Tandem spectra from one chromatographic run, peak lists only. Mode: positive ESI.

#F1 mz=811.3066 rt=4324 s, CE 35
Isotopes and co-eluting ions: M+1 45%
TALL (> 50 %) | 775.286, 789.145, 792.728
MEDIUM (15–50 %) | 348.712, 433.381, 496.047, 502.776, 561.433, 609.150, 675.445, 684.646, 768.040, 782.749, 792.070, 793.604
SHORT (≤ 15 %) | 296.095, 425.304, 681.544

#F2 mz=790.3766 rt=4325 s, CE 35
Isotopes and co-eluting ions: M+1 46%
TALL (> 50 %) | 774.028
MEDIUM (15–50 %) | 306.940, 591.399, 746.176, 747.793, 756.363, 774.810
SHORT (≤ 15 %) | 243.020, 280.939, 322.136, 427.137, 430.493, 583.189, 662.120, 669.761, 670.424, 704.486, 714.713

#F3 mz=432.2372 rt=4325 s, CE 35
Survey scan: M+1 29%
TALL (> 50 %) | 387.143
SHORT (≤ 15 %) | 126.921, 263.151, 265.195, 267.081, 281.100, 369.150, 385.292, 397.216, 413.270, 414.319, 415.087

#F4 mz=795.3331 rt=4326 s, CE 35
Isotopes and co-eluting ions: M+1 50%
TALL (> 50 %) | 409.280
MEDIUM (15–50 %) | 265.099, 674.373, 782.641
SHORT (≤ 15 %) | 345.312, 359.400, 448.245, 481.151, 526.497, 539.692, 567.265, 609.641, 678.584, 681.130, 715.216, 728.190, 776.535, 777.398

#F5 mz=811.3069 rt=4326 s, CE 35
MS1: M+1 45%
TALL (> 50 %) | 435.349, 557.510, 570.524, 574.846, 674.353, 680.517, 691.369, 712.613, 785.219, 793.813, 794.712
MEDIUM (15–50 %) | 425.171, 460.317, 479.348, 527.408, 563.142, 649.367, 653.483

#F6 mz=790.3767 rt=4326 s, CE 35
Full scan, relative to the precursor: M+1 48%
TALL (> 50 %) | 579.793, 726.352, 731.741, 768.645, 773.904, 774.616, 783.107
MEDIUM (15–50 %) | 467.517, 504.565, 591.082, 654.274, 720.090, 732.742, 736.492, 737.852, 746.317, 757.342, 763.615

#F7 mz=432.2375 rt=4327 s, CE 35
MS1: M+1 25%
TALL (> 50 %) | 387.123
SHORT (≤ 15 %) | 263.106, 265.009, 267.148, 281.163, 369.286, 372.710, 413.309, 414.122, 423.212

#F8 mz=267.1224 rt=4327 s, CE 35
TALL (> 50 %) | 120.935
MEDIUM (15–50 %) | 105.050, 129.018, 146.934
SHORT (≤ 15 %) | 77.034, 83.011, 84.942, 91.006, 93.015, 100.935, 103.063, 111.012, 151.141, 175.007, 225.922, 249.060

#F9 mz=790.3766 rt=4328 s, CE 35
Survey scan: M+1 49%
TALL (> 50 %) | 773.972
MEDIUM (15–50 %) | 664.516
SHORT (≤ 15 %) | 388.003, 406.161, 407.407, 455.500, 485.235, 577.155, 671.921, 700.212, 703.617, 714.194, 717.484, 721.242, 734.353, 748.401, 765.095

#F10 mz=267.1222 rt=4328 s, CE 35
TALL (> 50 %) | 121.044
MEDIUM (15–50 %) | 104.975, 128.978, 146.913
SHORT (≤ 15 %) | 76.953, 81.003, 82.900, 84.946, 90.977, 93.020, 101.052, 103.050, 111.026, 189.044, 231.194, 249.101

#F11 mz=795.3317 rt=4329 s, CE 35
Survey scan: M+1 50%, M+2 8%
TALL (> 50 %) | 409.293, 410.156, 631.112, 724.942, 778.159
MEDIUM (15–50 %) | 531.786, 534.444, 578.625, 625.493, 659.194, 691.984, 710.524, 743.291, 747.599, 752.893, 781.416
SHORT (≤ 15 %) | 480.984, 657.921

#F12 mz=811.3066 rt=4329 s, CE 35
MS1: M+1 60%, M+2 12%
TALL (> 50 %) | 691.897, 775.974, 794.677, 803.495
MEDIUM (15–50 %) | 274.117, 391.354, 428.406, 700.898, 716.266, 753.497, 754.695, 766.360, 772.159, 779.551, 808.872
SHORT (≤ 15 %) | 356.990, 407.202, 461.041

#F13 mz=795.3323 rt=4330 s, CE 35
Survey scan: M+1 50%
TALL (> 50 %) | 409.350
MEDIUM (15–50 %) | 760.240
SHORT (≤ 15 %) | 410.323, 420.335, 542.853, 588.308, 603.462, 605.599, 607.386, 710.218, 727.244, 733.388, 750.064, 755.531, 777.525, 778.582, 787.178, 793.180

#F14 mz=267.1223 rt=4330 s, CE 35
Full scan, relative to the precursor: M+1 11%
TALL (> 50 %) | 120.977
MEDIUM (15–50 %) | 105.022, 129.049, 146.918
SHORT (≤ 15 %) | 76.984, 80.976, 82.892, 85.022, 90.978, 92.978, 98.952, 102.889, 110.999, 123.079, 175.007, 239.054, 249.126, 250.987

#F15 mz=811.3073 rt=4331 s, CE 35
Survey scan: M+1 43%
TALL (> 50 %) | 558.667, 740.437, 792.058, 793.709
MEDIUM (15–50 %) | 485.559, 525.357, 556.558, 587.311, 624.272, 680.934, 685.340, 691.411, 720.323, 775.648, 780.946, 783.275, 789.118, 794.369

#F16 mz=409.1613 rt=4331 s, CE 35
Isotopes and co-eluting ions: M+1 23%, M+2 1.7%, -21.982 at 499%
TALL (> 50 %) | 289.144
MEDIUM (15–50 %) | 290.195, 391.359
SHORT (≤ 15 %) | 153.030, 169.215, 245.291, 295.340, 314.307, 331.226, 340.158, 349.414, 363.092, 365.044, 368.987, 373.420, 379.287, 380.282, 382.249

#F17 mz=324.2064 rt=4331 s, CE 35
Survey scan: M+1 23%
TALL (> 50 %) | 268.130
SHORT (≤ 15 %) | 212.156

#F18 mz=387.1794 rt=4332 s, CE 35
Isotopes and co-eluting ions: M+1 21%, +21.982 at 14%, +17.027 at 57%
TALL (> 50 %) | 263.042, 281.101
MEDIUM (15–50 %) | 118.970, 126.924, 144.993, 233.043, 265.102
SHORT (≤ 15 %) | 137.000, 157.125, 202.986, 215.050, 221.153, 223.210, 244.996, 283.181, 369.107

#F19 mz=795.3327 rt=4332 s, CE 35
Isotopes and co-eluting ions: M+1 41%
TALL (> 50 %) | 409.388, 772.956
MEDIUM (15–50 %) | 410.391, 601.466, 672.431, 735.414, 736.335, 739.162, 747.095, 778.366, 787.543
SHORT (≤ 15 %) | 526.403, 661.694, 676.736, 717.624, 720.637, 739.940, 748.555

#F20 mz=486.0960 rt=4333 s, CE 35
TALL (> 50 %) | 365.951
MEDIUM (15–50 %) | 320.016, 440.235
SHORT (≤ 15 %) | 245.847, 250.171, 260.024, 288.035, 289.936, 333.345, 334.004, 336.023, 342.134, 354.091, 409.781, 425.366, 439.248, 444.747, 468.917

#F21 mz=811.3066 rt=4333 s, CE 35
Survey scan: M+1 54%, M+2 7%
TALL (> 50 %) | 681.306, 697.470, 730.849, 781.640
MEDIUM (15–50 %) | 334.145, 426.294, 431.376, 517.369, 569.792, 577.287, 610.158, 629.753, 644.437, 660.132, 668.680, 754.570, 775.373, 793.604

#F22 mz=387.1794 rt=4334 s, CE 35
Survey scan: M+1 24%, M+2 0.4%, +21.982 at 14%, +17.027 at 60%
TALL (> 50 %) | 263.080, 281.143
MEDIUM (15–50 %) | 119.003, 126.979, 145.018, 232.953, 245.030, 265.191, 369.193
SHORT (≤ 15 %) | 137.054, 157.049, 172.898, 185.006, 203.008, 223.217, 283.072, 295.148, 326.901

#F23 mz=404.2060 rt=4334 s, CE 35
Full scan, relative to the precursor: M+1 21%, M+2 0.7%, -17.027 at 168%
TALL (> 50 %) | 387.073
SHORT (≤ 15 %) | 281.096, 369.139

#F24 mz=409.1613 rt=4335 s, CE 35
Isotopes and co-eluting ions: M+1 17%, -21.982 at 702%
TALL (> 50 %) | 289.180
MEDIUM (15–50 %) | 390.401, 391.346
SHORT (≤ 15 %) | 178.951, 229.079, 239.150, 244.926, 273.245, 290.231, 290.956, 299.231, 314.096, 318.805, 349.095, 349.906, 367.970, 379.194, 392.324

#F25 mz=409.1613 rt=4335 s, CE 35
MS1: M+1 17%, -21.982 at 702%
TALL (> 50 %) | 289.132
MEDIUM (15–50 %) | 290.184, 379.300, 391.481
SHORT (≤ 15 %) | 144.959, 219.242, 233.835, 333.358, 339.725, 349.281, 351.229, 354.800, 365.338, 368.686, 374.362, 380.308, 392.464, 397.331

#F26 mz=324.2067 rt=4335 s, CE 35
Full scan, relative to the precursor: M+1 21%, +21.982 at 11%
TALL (> 50 %) | 268.167
SHORT (≤ 15 %) | 212.081

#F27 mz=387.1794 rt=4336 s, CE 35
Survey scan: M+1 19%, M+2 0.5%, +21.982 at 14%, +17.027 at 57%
TALL (> 50 %) | 263.085, 281.031
MEDIUM (15–50 %) | 118.949, 126.992, 232.954, 245.127, 265.087
SHORT (≤ 15 %) | 137.009, 144.959, 157.120, 172.797, 185.197, 203.065, 221.107, 223.130, 266.011, 295.331, 369.286

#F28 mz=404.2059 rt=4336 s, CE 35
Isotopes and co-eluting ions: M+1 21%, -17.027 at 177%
TALL (> 50 %) | 387.050
SHORT (≤ 15 %) | 281.172, 369.305

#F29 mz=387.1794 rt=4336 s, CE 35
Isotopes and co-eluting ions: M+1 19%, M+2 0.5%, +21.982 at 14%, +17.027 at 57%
TALL (> 50 %) | 126.916, 262.985, 264.045, 281.082, 282.135
MEDIUM (15–50 %) | 119.037, 119.934, 128.051, 137.098, 144.965, 233.047, 234.119, 246.043, 265.080, 266.129, 370.208
SHORT (≤ 15 %) | 203.115, 245.147

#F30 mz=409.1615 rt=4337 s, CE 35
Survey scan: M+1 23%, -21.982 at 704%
TALL (> 50 %) | 289.131
MEDIUM (15–50 %) | 390.482, 391.459
SHORT (≤ 15 %) | 210.154, 217.082, 229.034, 236.886, 245.152, 348.082, 348.815, 351.164, 352.201, 363.131, 367.677, 372.453, 373.438, 379.391, 385.372

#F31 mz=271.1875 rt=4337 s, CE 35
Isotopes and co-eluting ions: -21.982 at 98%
TALL (> 50 %) | 253.125
SHORT (≤ 15 %) | 142.902, 147.139, 155.113, 156.866, 171.036, 187.058, 188.964, 193.196, 197.161, 201.191, 211.223, 215.238, 225.183, 226.110, 230.098, 251.308, 259.916

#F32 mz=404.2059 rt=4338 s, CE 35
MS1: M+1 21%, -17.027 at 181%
TALL (> 50 %) | 387.044
SHORT (≤ 15 %) | 369.220

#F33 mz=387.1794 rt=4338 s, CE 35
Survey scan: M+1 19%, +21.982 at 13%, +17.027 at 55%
TALL (> 50 %) | 262.985, 281.061, 282.165
MEDIUM (15–50 %) | 119.004, 126.972, 128.030, 145.031, 232.966, 234.003, 245.055, 263.976, 265.162, 266.163
SHORT (≤ 15 %) | 120.016, 137.024, 246.043, 369.298, 370.215

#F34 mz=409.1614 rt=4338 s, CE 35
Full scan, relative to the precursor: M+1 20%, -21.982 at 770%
TALL (> 50 %) | 289.135
MEDIUM (15–50 %) | 348.431, 379.179, 391.438
SHORT (≤ 15 %) | 216.965, 229.146, 245.213, 290.225, 296.285, 315.761, 349.322, 351.407, 355.385, 392.470, 399.449, 400.483

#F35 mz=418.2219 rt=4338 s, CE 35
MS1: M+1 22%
TALL (> 50 %) | 387.146
SHORT (≤ 15 %) | 263.151, 267.095, 281.154, 369.278, 399.350

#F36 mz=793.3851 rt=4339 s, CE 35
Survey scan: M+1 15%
TALL (> 50 %) | 421.231, 599.597, 710.232, 755.195, 761.525, 770.477, 774.662, 775.632, 776.554
MEDIUM (15–50 %) | 283.278, 417.508, 551.235, 559.743, 698.932, 732.719, 757.550, 766.132, 788.984

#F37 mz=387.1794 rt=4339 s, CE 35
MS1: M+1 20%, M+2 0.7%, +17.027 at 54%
TALL (> 50 %) | 126.991, 263.054, 281.083, 282.161
MEDIUM (15–50 %) | 118.938, 128.061, 137.082, 144.944, 203.048, 233.077, 264.028, 265.172, 266.235
SHORT (≤ 15 %) | 119.988, 233.967, 245.035, 368.998, 369.993

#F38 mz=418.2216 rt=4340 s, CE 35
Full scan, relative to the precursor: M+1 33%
TALL (> 50 %) | 387.101
SHORT (≤ 15 %) | 127.016, 263.105, 267.011, 281.065, 369.204, 399.308

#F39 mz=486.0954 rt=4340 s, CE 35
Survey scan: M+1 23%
TALL (> 50 %) | 365.999
MEDIUM (15–50 %) | 319.894, 440.203
SHORT (≤ 15 %) | 170.072, 245.984, 247.137, 260.071, 288.124, 289.981, 296.168, 333.844, 335.915, 342.111, 354.049, 409.861, 439.397, 467.251, 468.354

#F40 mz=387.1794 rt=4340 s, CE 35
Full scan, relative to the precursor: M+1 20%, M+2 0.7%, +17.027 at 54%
TALL (> 50 %) | 264.160, 282.112, 283.097
MEDIUM (15–50 %) | 119.076, 119.960, 121.127, 126.970, 128.037, 129.032, 137.027, 233.000, 245.219, 265.166, 266.114, 267.212, 281.168, 348.081, 371.246

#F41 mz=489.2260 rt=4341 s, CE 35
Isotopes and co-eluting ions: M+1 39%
TALL (> 50 %) | 383.187, 443.121
MEDIUM (15–50 %) | 209.155, 229.059, 247.173, 293.170, 369.235, 471.215
SHORT (≤ 15 %) | 184.857, 197.045, 203.126, 207.164, 231.135, 233.113, 263.052, 265.080, 425.447, 441.154

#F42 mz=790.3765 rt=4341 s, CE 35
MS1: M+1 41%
TALL (> 50 %) | 468.201, 538.904, 692.183, 737.284, 766.567
MEDIUM (15–50 %) | 404.264, 473.409, 669.833, 670.508, 762.602

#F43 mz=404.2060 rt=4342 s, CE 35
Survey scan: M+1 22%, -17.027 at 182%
TALL (> 50 %) | 387.989
SHORT (≤ 15 %) | 267.245, 279.141, 327.172

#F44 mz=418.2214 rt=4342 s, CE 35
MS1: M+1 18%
TALL (> 50 %) | 387.119
SHORT (≤ 15 %) | 126.994, 263.188, 265.241, 267.001, 281.147, 369.245

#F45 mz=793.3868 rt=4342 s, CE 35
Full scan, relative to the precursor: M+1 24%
TALL (> 50 %) | 286.088, 286.762, 409.447, 747.064, 771.737, 775.175, 781.400
MEDIUM (15–50 %) | 406.249, 415.282, 472.506, 508.444, 553.379, 709.601, 735.873, 756.950, 757.587, 775.832, 783.615

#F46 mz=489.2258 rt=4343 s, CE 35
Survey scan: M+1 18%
TALL (> 50 %) | 369.122, 383.237, 443.211
MEDIUM (15–50 %) | 207.070, 229.084, 247.028, 265.102, 293.168
SHORT (≤ 15 %) | 143.088, 185.188, 203.002, 209.205, 233.152, 263.220, 425.212, 426.278, 470.486, 471.367

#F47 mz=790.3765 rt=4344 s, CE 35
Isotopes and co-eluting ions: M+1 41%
TALL (> 50 %) | 404.153, 591.129, 615.848, 663.362, 766.914, 772.191, 782.609
MEDIUM (15–50 %) | 463.953, 507.275, 514.469, 588.588, 675.207, 709.441, 729.090, 754.592, 755.321, 773.849
SHORT (≤ 15 %) | 712.615

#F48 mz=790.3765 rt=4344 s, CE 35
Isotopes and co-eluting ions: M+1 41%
TALL (> 50 %) | 773.376
MEDIUM (15–50 %) | 671.201, 697.480, 749.622
SHORT (≤ 15 %) | 407.019, 474.368, 499.336, 504.187, 553.797, 591.447, 698.477, 704.947

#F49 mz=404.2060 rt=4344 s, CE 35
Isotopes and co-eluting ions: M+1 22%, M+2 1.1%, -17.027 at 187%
TALL (> 50 %) | 388.223
MEDIUM (15–50 %) | 387.293
SHORT (≤ 15 %) | 363.844, 370.197, 396.008

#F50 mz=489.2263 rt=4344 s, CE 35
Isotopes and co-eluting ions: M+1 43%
TALL (> 50 %) | 369.279, 383.199, 443.210
MEDIUM (15–50 %) | 209.117, 229.072, 247.129, 293.188, 471.307
SHORT (≤ 15 %) | 142.971, 185.084, 203.151, 207.175, 215.014, 231.061, 263.054, 265.107, 426.205, 441.109

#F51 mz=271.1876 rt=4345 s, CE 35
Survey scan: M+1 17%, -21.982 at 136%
TALL (> 50 %) | 253.266
MEDIUM (15–50 %) | 129.003
SHORT (≤ 15 %) | 77.046, 96.936, 120.974, 146.873, 157.092, 165.140, 185.111, 192.984, 196.819, 211.100, 224.958, 229.124, 230.065, 235.034, 239.158, 243.189

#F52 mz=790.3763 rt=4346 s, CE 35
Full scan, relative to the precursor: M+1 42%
TALL (> 50 %) | 771.707, 772.578
MEDIUM (15–50 %) | 395.483, 403.343, 435.386, 470.355, 488.322, 502.435, 535.904, 591.226, 618.936, 670.356, 674.766, 696.533, 709.368, 735.979, 759.664
SHORT (≤ 15 %) | 744.402

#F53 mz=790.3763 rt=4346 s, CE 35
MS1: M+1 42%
TALL (> 50 %) | 446.663, 745.292, 772.898
MEDIUM (15–50 %) | 320.255, 386.307, 404.331, 533.407, 618.552, 663.829, 671.000, 671.770, 678.678, 730.862, 770.875, 773.677, 782.108
SHORT (≤ 15 %) | 406.966, 717.063

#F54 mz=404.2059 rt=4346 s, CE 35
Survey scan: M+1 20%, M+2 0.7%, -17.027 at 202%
TALL (> 50 %) | 388.099
MEDIUM (15–50 %) | 387.187
SHORT (≤ 15 %) | 179.093, 218.112, 263.130, 344.973, 364.112, 389.946, 395.969

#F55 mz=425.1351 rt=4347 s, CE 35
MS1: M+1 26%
TALL (> 50 %) | 305.204, 365.223, 407.394
MEDIUM (15–50 %) | 263.049, 360.445, 406.471
SHORT (≤ 15 %) | 213.063, 233.164, 293.226, 296.299, 309.174, 324.850, 333.032, 353.397, 380.744, 391.297, 393.332, 409.220

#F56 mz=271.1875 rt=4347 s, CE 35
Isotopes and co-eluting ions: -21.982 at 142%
TALL (> 50 %) | 253.188
SHORT (≤ 15 %) | 94.987, 97.081, 122.950, 129.037, 132.980, 157.043, 162.945, 164.832, 171.150, 173.010, 196.986, 210.964, 215.110, 227.233, 230.125, 238.785, 244.991

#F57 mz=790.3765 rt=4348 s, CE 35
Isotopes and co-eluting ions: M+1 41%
TALL (> 50 %) | 580.955, 657.972, 671.099, 678.492, 758.454, 766.067
MEDIUM (15–50 %) | 422.441, 486.522, 521.460, 542.136, 584.665, 591.017, 699.132, 733.540, 746.810, 747.438, 755.714, 773.433

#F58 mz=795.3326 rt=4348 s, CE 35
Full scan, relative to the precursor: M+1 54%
TALL (> 50 %) | 409.184
SHORT (≤ 15 %) | 381.217, 465.491, 541.678, 613.793, 673.555, 674.564, 692.280, 699.108, 707.251, 711.576, 724.587, 746.900, 748.324, 759.001, 759.824, 776.006, 787.743

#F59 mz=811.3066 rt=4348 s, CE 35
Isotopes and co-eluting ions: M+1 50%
TALL (> 50 %) | 425.376, 618.007, 737.404, 793.550
MEDIUM (15–50 %) | 439.259, 440.463, 510.092, 512.563, 554.171, 560.277, 667.004, 751.474, 767.824, 792.514
SHORT (≤ 15 %) | 467.030, 529.630, 599.207, 680.002

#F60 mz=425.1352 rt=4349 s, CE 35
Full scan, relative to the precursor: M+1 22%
TALL (> 50 %) | 365.285, 406.273
MEDIUM (15–50 %) | 305.165, 389.330, 407.353
SHORT (≤ 15 %) | 173.037, 184.995, 237.192, 241.010, 263.180, 285.250, 311.282, 335.302, 368.360, 383.293, 384.202, 407.995, 414.774

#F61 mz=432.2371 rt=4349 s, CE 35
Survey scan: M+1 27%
TALL (> 50 %) | 387.185
SHORT (≤ 15 %) | 126.838, 145.054, 263.203, 265.114, 267.114, 281.107, 369.162, 372.869, 414.456

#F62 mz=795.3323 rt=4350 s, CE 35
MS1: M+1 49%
TALL (> 50 %) | 409.328
SHORT (≤ 15 %) | 311.075, 405.404, 511.741, 538.484, 555.051, 580.550, 609.362, 644.367, 655.950, 713.222, 720.742, 722.099, 735.683, 737.580, 755.267, 757.984, 777.649

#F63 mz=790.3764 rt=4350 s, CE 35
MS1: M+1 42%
TALL (> 50 %) | 650.676
MEDIUM (15–50 %) | 375.276, 415.221, 590.772, 675.718, 774.402
SHORT (≤ 15 %) | 547.696, 598.360, 599.136, 611.913, 745.758, 762.810

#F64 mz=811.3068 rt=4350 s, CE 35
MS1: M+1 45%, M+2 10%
TALL (> 50 %) | 425.199, 451.783, 600.746, 691.517
MEDIUM (15–50 %) | 253.202, 312.283, 407.419, 424.443, 498.838, 511.082, 552.554, 597.286, 609.453, 646.774, 669.792, 746.506, 751.005, 767.648

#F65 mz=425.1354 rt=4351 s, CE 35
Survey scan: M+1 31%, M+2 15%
TALL (> 50 %) | 365.323, 406.353
MEDIUM (15–50 %) | 221.100, 241.227, 305.268, 348.080, 381.458, 407.189, 410.102
SHORT (≤ 15 %) | 232.770, 237.173, 323.213, 356.669, 367.291, 379.417, 383.945, 389.257, 408.059

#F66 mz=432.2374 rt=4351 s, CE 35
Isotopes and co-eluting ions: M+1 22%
TALL (> 50 %) | 387.210
SHORT (≤ 15 %) | 127.014, 263.170, 265.141, 267.073, 281.044, 369.148, 413.278, 414.271

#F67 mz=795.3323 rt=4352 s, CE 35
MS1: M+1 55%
TALL (> 50 %) | 409.329
SHORT (≤ 15 %) | 345.106, 390.425, 451.204, 463.651, 511.472, 655.316, 665.194, 675.246, 711.908, 722.580, 725.825, 728.414, 735.246, 751.212, 754.486, 777.135, 777.964

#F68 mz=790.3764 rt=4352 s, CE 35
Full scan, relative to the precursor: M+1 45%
TALL (> 50 %) | 429.242, 766.530, 773.891
MEDIUM (15–50 %) | 379.445, 433.354, 539.234, 581.217, 606.368, 622.029, 642.043, 650.488, 704.484, 710.686, 721.034, 730.403, 743.752, 745.892, 748.226

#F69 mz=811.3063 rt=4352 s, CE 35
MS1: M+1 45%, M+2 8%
TALL (> 50 %) | 425.337, 553.573, 569.824, 690.715, 773.660, 792.822
MEDIUM (15–50 %) | 323.244, 423.460, 424.457, 483.415, 523.717, 618.037, 624.518, 724.912, 739.494, 764.343, 772.380, 787.083

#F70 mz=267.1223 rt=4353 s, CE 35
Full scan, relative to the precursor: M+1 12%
TALL (> 50 %) | 120.981
MEDIUM (15–50 %) | 104.982, 129.047, 146.938
SHORT (≤ 15 %) | 77.013, 80.993, 82.979, 85.027, 93.070, 98.877, 103.008, 111.034, 158.984, 174.958, 231.197, 249.144

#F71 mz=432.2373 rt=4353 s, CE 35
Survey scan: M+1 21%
TALL (> 50 %) | 387.117
SHORT (≤ 15 %) | 126.953, 263.131, 265.168, 267.108, 281.140, 369.192, 371.283, 396.155, 413.335, 414.150, 415.312

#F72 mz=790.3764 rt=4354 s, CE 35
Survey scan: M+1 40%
TALL (> 50 %) | 393.741, 663.412, 732.010, 740.046, 746.366
MEDIUM (15–50 %) | 370.423, 415.802, 534.467, 564.247, 589.512, 666.277, 680.703, 701.903, 714.023, 774.123
SHORT (≤ 15 %) | 536.167, 642.374, 757.201

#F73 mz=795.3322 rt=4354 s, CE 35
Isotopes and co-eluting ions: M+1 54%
TALL (> 50 %) | 409.329, 410.287
MEDIUM (15–50 %) | 615.155, 676.129, 759.797, 763.979, 778.574
SHORT (≤ 15 %) | 229.923, 292.325, 495.651, 533.430, 593.315, 614.378, 657.120, 678.565, 718.184, 727.152, 769.040

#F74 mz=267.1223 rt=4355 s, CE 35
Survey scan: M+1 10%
TALL (> 50 %) | 120.943
MEDIUM (15–50 %) | 105.063, 128.980, 146.919
SHORT (≤ 15 %) | 76.927, 79.001, 80.929, 83.043, 85.005, 90.910, 93.047, 102.933, 110.926, 174.995, 206.758, 221.107, 231.097, 249.146

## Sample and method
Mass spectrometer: LTQ-FT (Thermo Fisher Scientific)
Sample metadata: a blank or control run
Project: LC-MS analysis of parsley
Accession: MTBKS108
